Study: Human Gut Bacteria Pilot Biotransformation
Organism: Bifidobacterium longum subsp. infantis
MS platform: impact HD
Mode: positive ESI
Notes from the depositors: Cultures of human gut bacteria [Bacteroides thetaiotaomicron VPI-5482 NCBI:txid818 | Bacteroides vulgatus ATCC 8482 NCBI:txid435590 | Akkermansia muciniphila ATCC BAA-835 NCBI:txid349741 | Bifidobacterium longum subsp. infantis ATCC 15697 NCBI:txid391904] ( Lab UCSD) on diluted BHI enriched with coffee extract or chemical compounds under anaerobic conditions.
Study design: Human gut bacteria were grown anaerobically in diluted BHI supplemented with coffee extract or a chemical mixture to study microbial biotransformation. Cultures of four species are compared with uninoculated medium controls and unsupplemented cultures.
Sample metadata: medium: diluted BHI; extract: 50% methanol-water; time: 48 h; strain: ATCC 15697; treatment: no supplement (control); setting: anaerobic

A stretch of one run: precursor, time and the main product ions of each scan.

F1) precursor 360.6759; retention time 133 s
70.0077|16
83.9915|9
84.0268|26
86.0438|12
87.9884|4
110.0245|100
111.0270|5
116.0253|62
129.0601|81
130.0620|9
139.0108|5
156.0401|16
163.0404|10
166.0267|19
176.0867|28
178.0991|5
181.0299|11
197.1347|4
199.0439|6
207.1193|5
221.1153|4
223.1324|10
224.1486|7
226.0931|22
233.1167|5
234.0994|6
235.0961|11
244.1037|8
251.1283|7
253.1071|9
279.1212|5
289.1416|13
292.9638|6
337.1358|14
355.1494|10
360.6765|9

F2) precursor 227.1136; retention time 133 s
67.9908|8
71.9861|6
86.0066|50
86.0433|15
101.8988|8
114.0079|43
114.0460|21
124.0674|7
126.0086|6
136.0712|43
136.9932|7
140.9732|9
143.0412|5
152.0204|6
153.1034|14
154.0860|7
158.9355|8
162.9841|12
170.0342|33
171.0342|5
181.0673|5
181.1022|6
186.9037|5
196.9810|8
199.1143|35
200.1195|8
214.9920|5
227.1135|100

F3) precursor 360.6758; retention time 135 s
70.0071|14
83.9909|9
84.0273|19
86.0440|10
102.0066|3
110.0244|100
111.0274|7
116.0255|65
129.0602|79
130.0637|5
138.0249|3
139.0114|6
156.0410|12
163.0405|4
166.0264|11
176.0862|20
181.0288|10
197.0980|3
207.1240|6
209.0644|3
215.1125|7
221.1141|5
223.1307|7
224.1518|4
226.0930|18
234.0983|6
235.0934|8
244.1067|5
251.1290|12
253.1057|8
289.1396|15
292.9685|3
337.1344|13
338.1433|3
355.1473|8
360.6789|8

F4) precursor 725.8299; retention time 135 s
84.9744|14
126.9964|22
127.0430|9
145.0118|20
145.0582|20
155.0473|18
164.0278|9
187.0434|9
187.0774|79
188.0807|14
244.1028|18
325.1300|10
357.1646|60
358.1632|13
454.2238|100
455.2232|13
456.2298|10
487.2499|9
511.2469|100
512.2480|30
517.2223|14
555.2655|10
563.7721|40
564.2695|34
588.2966|9
598.2803|8
610.3173|18
611.3251|7
616.2943|49
617.2961|14
644.7975|24
645.3037|14
655.3015|8
673.3208|14
722.3143|11
725.8239|11

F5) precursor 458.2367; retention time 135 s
70.0074|24
72.0240|5
84.0268|12
86.0438|15
115.0424|4
129.0605|16
131.0758|12
143.0411|4
155.0432|11
157.0601|4
183.1158|5
185.0630|6
203.0746|100
204.0773|13
208.0681|5
214.1256|4
215.1155|5
225.0953|4
229.1305|4
239.1250|7
240.1085|13
241.1211|4
242.1274|11
245.0568|6
245.0937|4
268.1064|4
286.1262|4
344.1329|7
355.1518|4
356.1356|4
356.1762|6
368.1808|5
371.1741|4
373.1567|10
444.2401|8
454.2228|4

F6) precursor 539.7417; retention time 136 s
70.0073|8
86.0073|6
120.0370|6
127.0432|12
143.0399|4
147.0380|7
155.0470|10
171.0425|7
187.0725|4
189.0576|16
198.0947|9
203.0746|10
226.0934|34
243.1055|4
244.1059|31
258.0866|9
259.0705|12
260.1027|4
268.1064|8
276.0996|19
281.1064|4
283.1164|4
299.1538|4
325.1368|5
355.1513|4
356.1352|9
373.1594|100
374.1652|6
383.1695|4
392.9396|4
396.2101|4
408.1791|4
414.1921|4
453.2007|4
470.2198|4
493.2279|4

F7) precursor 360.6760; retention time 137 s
70.0068|20
71.0111|5
83.9918|8
84.0273|24
86.0437|11
104.9854|5
110.0246|100
111.0282|8
116.0255|60
129.0606|98
139.0096|6
156.0400|16
163.0407|6
166.0268|12
176.0855|27
181.0318|6
197.0983|10
199.0744|5
207.1205|5
215.1140|6
221.1155|5
223.1270|8
224.1537|5
226.0930|15
227.0418|7
234.0995|8
235.0940|20
244.1061|16
251.1289|10
253.1073|8
256.9442|6
289.1406|15
292.9688|10
337.1326|11
355.1506|13
360.6762|9

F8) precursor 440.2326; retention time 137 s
70.0073|10
86.0077|15
86.0429|8
112.0419|5
127.0439|58
129.0597|5
143.0427|18
155.0449|100
156.0478|12
158.0571|6
167.0472|4
171.0422|25
171.0781|4
175.0857|7
183.1182|24
212.0741|14
212.1141|4
229.1300|23
240.1500|5
250.1333|7
255.1238|10
256.1284|5
268.1426|4
278.1267|6
303.1611|7
309.1253|4
310.1302|6
312.1501|10
325.1723|10
327.1574|4
398.1975|5
399.1862|7
411.7195|5
416.2196|24
417.2127|5
425.2077|13

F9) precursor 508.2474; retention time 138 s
70.0070|2
86.0436|13
110.0246|100
111.0275|5
138.0255|2
156.0387|6
166.0253|4
181.0741|3
195.0568|2
209.0755|9
223.1292|3
227.0891|47
228.0903|5
237.0737|3
254.1303|3
340.1840|2
373.1841|2
391.1987|31
392.2025|6
419.1947|17
420.1955|3
437.2074|3
490.2388|3
508.2492|38

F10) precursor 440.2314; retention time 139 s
70.0068|14
86.0071|16
86.0436|6
127.0441|92
128.0476|10
129.0612|7
143.0422|23
155.0452|100
156.0478|15
167.0479|6
171.0425|23
175.0847|7
181.0661|4
183.1179|17
199.0762|4
212.0761|5
212.1152|6
227.0804|5
229.1281|9
240.1465|11
250.1327|12
255.1228|16
268.1447|6
272.1538|4
278.1292|9
284.1080|4
285.1385|4
287.1500|5
300.0988|4
312.1472|7
325.1726|7
329.1776|5
341.1348|6
416.2180|13
417.2132|5
425.2057|10

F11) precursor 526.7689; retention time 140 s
70.0076|18
110.0253|26
127.0454|32
129.0601|13
143.0440|9
155.0446|21
156.0418|13
171.0445|17
178.0992|10
183.1167|15
187.0783|12
188.0780|8
203.0739|100
204.0755|9
211.1169|12
215.1108|8
217.0906|20
223.1295|23
240.1128|13
244.1072|15
251.1282|28
312.1807|9
327.1527|8
351.1574|9
357.1645|26
361.1876|16
376.1803|13
379.1999|19
411.7197|17
412.2221|11
415.1813|18
416.1929|13
424.7163|8
425.2068|11
501.2355|13
526.7720|20

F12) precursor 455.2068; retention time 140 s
70.0069|17
83.9911|5
86.0058|3
102.0075|3
118.0402|2
120.0365|2
127.0445|6
129.0250|3
129.0613|2
143.0421|2
143.0771|3
155.0454|3
167.0472|9
169.0986|6
171.0434|4
173.0559|2
175.0853|2
187.0397|3
195.0463|9
213.0600|7
215.1122|100
216.1145|11
226.1015|2
227.0777|2
241.0578|4
245.0902|5
247.0867|3
286.1318|2
338.1201|2

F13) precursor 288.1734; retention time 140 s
69.0117|4
72.0245|4
84.0266|3
86.0436|100
87.0478|3
118.0418|17
120.0363|3
129.0601|24
130.0223|2
143.0789|4
171.0795|3
175.0748|13
227.1136|2

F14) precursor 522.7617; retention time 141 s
70.0069|15
72.0232|6
84.0273|10
86.0437|40
102.0068|6
129.0604|26
130.0087|8
131.0766|20
148.0223|26
157.0611|16
185.0606|22
203.0731|8
217.0557|10
225.0979|10
235.0677|35
239.1259|16
240.1111|20
242.1259|25
245.0545|12
258.1234|8
314.1172|13
332.1310|100
333.1353|15
344.1328|11
355.1508|7
356.1721|11
356.6779|6
369.1652|6
373.1620|19
391.7143|7
444.2395|15
470.2214|8
472.2347|32
473.2381|8
484.2019|11
501.2245|7

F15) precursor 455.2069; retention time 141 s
70.0072|22
83.9928|5
84.0262|3
86.0088|9
86.0438|10
102.0053|3
110.0246|6
115.0433|3
116.0256|3
127.0438|16
129.0271|3
129.0605|11
143.0434|5
143.0791|6
155.0454|11
167.0456|10
169.0997|6
171.0440|12
171.0828|4
183.1152|6
195.0462|6
209.0661|3
211.0781|3
213.0615|6
215.1125|100
216.1165|14
223.0477|3
227.1154|5
241.0578|5
245.0920|6
247.0871|6
285.1422|3
286.1250|5
302.1539|3
343.1589|5
372.1826|3

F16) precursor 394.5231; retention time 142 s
70.0073|30
72.0232|18
83.9910|34
84.0275|49
86.0433|12
102.0060|34
110.0247|100
111.0284|10
129.0594|48
130.0086|54
138.0264|17
139.0453|11
148.0229|60
157.0614|14
178.1014|34
185.0616|9
187.0757|10
195.0836|12
199.0418|8
203.0728|8
217.0536|12
217.0931|10
223.1292|91
224.1336|17
235.0679|14
239.1280|17
240.1105|19
245.0902|11
251.1278|49
292.9662|13
294.1661|9
344.1566|11
361.1878|33
376.1791|29
376.6773|14
379.1982|27

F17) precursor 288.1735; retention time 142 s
69.0109|5
70.0067|3
72.0227|11
86.0434|100
87.0476|4
104.9852|3
118.0413|22
120.0370|6
121.0382|2
125.0662|3
129.0601|27
130.0609|3
143.0792|3
156.0423|2
157.0606|2
171.0774|4
175.0764|23

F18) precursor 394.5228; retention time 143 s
70.0075|35
83.9913|38
84.0275|24
86.0438|18
102.0071|22
110.0247|100
120.0348|9
127.0433|7
129.0592|30
130.0082|47
138.0266|11
148.0222|56
178.1012|27
187.0767|16
199.0428|9
217.0569|9
217.0893|10
223.1293|85
224.1306|12
226.0964|10
227.0414|7
235.0697|14
239.1236|7
240.1108|11
242.1281|8
245.0896|18
251.1273|40
252.1306|11
292.9665|9
361.1843|31
362.1847|9
367.1854|7
373.1605|8
376.1815|28
376.6811|13
379.1991|13

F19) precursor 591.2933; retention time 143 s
70.0067|15
110.0245|26
116.0275|7
129.0596|9
138.0286|6
148.0222|10
157.0613|11
178.1061|5
185.0607|23
223.1281|49
224.1344|9
235.0676|33
236.0717|7
240.1115|8
242.1278|8
251.1279|27
332.1312|100
333.1342|20
337.0871|5
361.1855|11
367.1935|5
376.1776|14
376.6835|6
379.1987|9
386.1909|6
411.7180|14
424.7096|30
425.2117|10
425.7151|12
460.2468|13
474.2464|9
474.7542|8
501.2299|5
517.7645|7
583.2778|9
591.2936|39

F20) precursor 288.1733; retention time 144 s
69.0105|5
70.0079|10
72.0233|24
83.9902|8
84.0260|7
86.0425|100
98.9267|9
104.9862|6
110.0256|19
115.0422|5
118.0414|15
120.0384|22
129.0597|79
130.0199|5
130.0654|9
143.0778|5
156.0419|5
157.0688|6
162.9981|4
171.0767|7
174.0542|4
175.0738|17
203.0760|4
211.0556|5

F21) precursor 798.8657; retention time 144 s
143.0790|31
145.0105|14
171.0411|13
171.0790|14
244.1059|12
272.1040|40
273.1071|7
284.1407|8
341.1681|7
414.2207|12
424.2085|8
442.2178|14
443.2265|6
445.2351|9
454.2209|8
542.7463|20
543.2493|19
551.7529|100
552.2557|44
552.7580|13
614.7699|6
624.2746|6
632.7820|25
633.2858|24
633.7836|10
636.8099|7
637.3103|8
658.2574|6
713.8094|21
714.3135|32
714.8115|19
717.8390|12
718.3478|7
718.8430|8
796.3918|10
798.8687|27

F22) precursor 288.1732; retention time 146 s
69.0108|8
70.0072|8
72.0239|11
83.9933|4
84.0284|6
86.0436|100
87.0466|4
98.0135|4
98.9268|6
103.0051|4
110.0250|9
118.0420|22
120.0359|10
129.0605|47
143.0812|5
147.0743|3
157.0637|4
169.0626|3
175.0735|11
221.0452|3
231.0951|3
253.1588|3

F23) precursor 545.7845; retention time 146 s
70.0079|13
86.0073|4
127.0450|34
136.0352|5
155.0449|49
156.0464|8
169.0991|8
171.0414|8
173.0941|7
185.0643|5
187.0784|8
189.0567|7
203.0739|100
204.0777|9
242.0892|17
243.0860|4
245.0918|4
260.1030|58
261.1067|6
268.1049|4
294.1392|4
310.1499|4
311.1636|12
318.1532|6
331.1507|4
337.0923|5
366.6819|14
367.1795|10
367.6844|7
368.1962|5
402.2216|9
456.2381|9
465.2498|5
493.2614|4
543.2242|5
545.7845|15

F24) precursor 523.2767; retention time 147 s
70.0069|21
84.0272|9
86.0439|10
87.0019|5
110.0255|7
120.0387|5
127.0442|40
128.0453|6
129.0598|15
132.0354|23
136.0361|8
143.0437|5
155.0444|43
171.0435|8
181.0298|5
187.0774|14
199.0786|7
203.0719|6
215.1120|22
217.0917|100
218.0975|11
226.0597|12
231.0752|5
234.0988|6
243.0854|11
244.1015|10
252.1104|8
260.1047|8
309.1371|7
357.1667|9
358.1263|14
369.2000|16
466.2619|7
474.2168|7
486.2277|6
523.2820|12

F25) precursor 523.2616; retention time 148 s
70.0069|6
84.0280|4
86.0071|5
86.0428|6
110.0263|3
127.0445|22
129.0601|12
130.0086|4
132.0354|6
155.0451|28
156.0416|6
171.0413|5
185.0617|4
187.0754|4
199.0824|6
203.0722|6
211.1163|7
215.1131|14
217.0924|100
218.0934|9
243.0836|9
244.1059|13
252.1107|5
260.1032|4
272.1383|9
309.1388|9
310.1430|4
314.1537|20
315.1570|6
357.1617|5
358.1245|8
369.2012|13
376.1467|4
466.2616|7
474.2217|4
486.2286|4

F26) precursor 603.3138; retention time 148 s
70.0072|5
136.0348|7
147.0383|12
169.0990|13
197.0988|17
198.1010|2
227.0772|4
233.1048|7
244.1059|100
245.1086|12
261.1019|5
360.1795|5
407.1826|10
408.1874|3
457.2383|2
504.2405|8
505.2438|2
603.3135|23

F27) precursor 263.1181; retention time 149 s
70.0077|4
84.0265|6
98.9261|14
102.9199|2
103.0064|12
110.0254|9
116.0255|20
116.9410|3
117.9483|3
120.0366|100
120.9359|2
121.0396|4
134.9545|2
144.0364|2
152.9666|3
158.9739|3
159.9687|2
167.9515|3
176.9865|6
182.9767|3
183.9759|3
185.9602|3
195.0024|8
195.9917|2
200.9920|2

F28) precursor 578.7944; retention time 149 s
70.0069|9
120.0372|8
127.0431|9
129.0610|7
171.0444|7
187.0755|3
209.0639|3
212.0705|4
217.0920|100
218.0952|17
226.0912|5
229.1303|5
244.1034|8
245.1028|9
260.1003|8
292.1075|4
309.1389|5
331.1467|4
332.1492|4
337.1365|6
354.1667|5
358.1641|3
428.2122|5
429.2054|6
456.7374|4
457.2375|5
462.7202|4
463.2200|4
466.2598|9
467.2546|5
469.1939|9
505.2621|4
506.2666|4
575.2826|4
576.2885|7
578.7957|16

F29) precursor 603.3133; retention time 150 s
70.0071|5
130.0080|2
136.0353|9
147.0381|19
169.0991|14
197.0988|19
198.1014|3
227.0781|6
233.1036|8
244.1059|100
245.1086|13
261.1026|6
360.1791|5
407.1840|9
408.1857|2
457.2379|3
504.2422|6
603.3134|21

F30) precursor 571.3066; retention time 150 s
70.0070|6
86.0436|5
127.0436|4
129.0603|2
133.0202|5
155.0455|3
169.0983|2
197.0993|6
198.0970|3
213.0607|12
215.1117|44
216.1162|6
217.1084|4
225.1002|2
230.0884|100
231.0917|13
243.1108|24
244.1097|4
329.1661|7
331.1495|3
342.1871|3
428.2080|4

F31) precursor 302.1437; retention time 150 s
70.0066|42
71.0088|6
72.0229|20
83.9913|34
86.0431|7
98.0096|12
102.0045|6
110.0256|14
115.0421|14
120.0368|13
126.0108|9
129.0252|7
129.0591|10
130.0081|40
136.0349|79
137.0371|13
143.0764|7
147.0054|8
147.0382|28
156.0394|7
157.0950|9
164.0337|8
169.0995|50
170.1014|8
179.9703|6
192.9651|11
197.0988|100
203.1141|8
227.0766|42
233.1036|73
234.1045|19
244.1058|46
245.1125|7
261.1057|29
262.1098|11
270.0984|6

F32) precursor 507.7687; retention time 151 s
70.0072|13
86.0430|7
104.0041|5
110.0244|8
127.0434|5
155.0539|10
183.1199|5
187.0766|4
195.0826|6
217.0917|82
218.0955|8
233.0709|14
235.0936|7
237.0931|7
246.0999|5
247.1068|7
266.1049|21
296.1425|8
314.1552|100
315.1591|19
328.1727|10
328.6699|5
337.1773|6
342.1718|5
345.1558|10
346.1385|11
351.1807|5
363.1650|20
364.1674|5
446.2054|7
473.2210|12
474.2044|28
475.2127|9
476.2551|12
491.2327|20
492.2349|5

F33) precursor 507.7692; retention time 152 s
70.0074|19
86.0430|5
110.0244|13
126.0122|6
127.0436|5
155.0520|9
191.0517|6
195.0821|6
217.0910|85
218.0948|7
226.0901|6
233.0718|9
235.0927|6
237.0942|8
246.0976|7
247.0997|5
261.0704|5
266.1041|25
295.1286|5
296.1417|8
314.1545|100
315.1599|15
328.1710|7
328.6683|7
337.1782|6
342.1728|8
345.1539|16
346.1386|10
351.1768|6
363.1636|21
446.2083|7
473.2203|16
474.2033|30
475.2104|12
476.2549|11
491.2306|16

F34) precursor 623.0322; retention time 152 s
289.9241|4
331.9391|6
351.9472|5
393.9590|13
413.9681|8
415.9636|11
455.9820|13
457.9778|4
475.9885|14
477.9835|29
540.0034|72
541.0090|10
558.0139|25
623.0322|100

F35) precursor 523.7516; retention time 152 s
70.0076|11
84.0274|5
86.0060|4
86.0419|8
110.0258|14
129.0584|9
133.0195|8
155.0440|6
171.0451|6
183.1167|3
195.0812|3
198.0600|4
199.0788|6
201.0924|8
203.0724|3
209.0637|5
211.1168|5
215.1107|3
217.0918|100
218.0966|10
227.0885|12
229.0904|4
231.0695|4
244.0694|11
244.1088|8
245.0894|11
314.1538|25
315.1521|3
337.0939|6
340.1815|3
341.1661|3
358.1508|3
359.1055|5
359.1540|3
443.2042|7
474.2216|3

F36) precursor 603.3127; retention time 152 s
70.0063|11
86.0072|6
127.0434|6
130.0092|5
136.0365|14
141.0982|3
147.0384|22
155.0455|6
167.0508|3
169.1010|19
171.0415|11
185.0634|4
189.0558|4
197.0992|24
198.1044|4
203.0724|3
215.1113|3
217.0912|5
227.0759|8
233.1052|8
242.0942|5
244.1064|100
245.1085|8
260.1008|4
261.1015|5
285.1060|4
331.1456|4
332.1372|5
342.1692|5
360.1787|7
407.1832|8
408.1927|4
433.2067|4
457.2372|3
504.2433|9
603.3135|24

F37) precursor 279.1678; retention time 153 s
70.0061|12
74.0042|7
83.9917|11
84.0267|27
86.0423|7
91.0019|6
98.9264|100
101.9007|10
104.9839|8
110.0256|6
111.0454|8
116.0254|37
116.9404|43
117.0238|8
120.0365|6
129.0605|90
130.0653|6
134.9566|23
139.0464|6
150.9330|6
156.0398|8
158.9643|30
171.0413|8
176.9567|28
176.9748|35
183.1171|10
194.0996|7
194.9739|37
195.0872|10
212.1115|16
212.9850|12
213.0932|8
230.1256|33
233.1064|7
234.9794|6
256.1458|10

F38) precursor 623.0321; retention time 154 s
289.9255|6
331.9392|9
351.9464|7
393.9607|20
413.9676|12
415.9643|12
455.9793|16
457.9764|6
475.9875|22
477.9845|32
478.9864|5
540.0030|90
541.0046|9
558.0143|32
623.0322|100

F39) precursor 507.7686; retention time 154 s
70.0080|20
86.0428|12
110.0239|18
120.0388|6
155.0475|9
183.1164|7
195.0861|8
199.0772|8
208.0797|7
217.0913|71
226.0918|7
233.0707|6
235.0934|5
237.0923|11
249.0717|6
266.1045|34
267.1126|6
296.1470|9
314.1548|100
315.1592|16
328.1726|9
328.6712|10
337.0951|12
342.1701|7
345.1528|12
346.1366|18
363.1649|26
364.1664|7
446.2045|9
473.2237|17
474.2008|30
475.2064|6
476.2541|14
477.2559|8
491.2301|27
492.2377|6

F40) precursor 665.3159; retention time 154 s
70.0080|14
86.0444|20
127.0442|5
129.0602|13
136.0351|22
147.0372|8
155.0439|13
173.0569|5
185.0656|5
187.0770|9
199.0808|6
201.0959|16
203.0742|100
204.0734|7
209.0715|6
226.0961|6
229.0940|47
230.0936|11
244.0703|9
244.1071|13
245.0558|10
253.1063|6
254.1289|6
261.1057|10
268.1109|7
270.0847|5
300.1376|41
312.1282|7
314.1521|7
341.1347|5
346.1166|5
357.1538|6
358.1585|16
435.2158|17
622.0322|12
624.2740|8
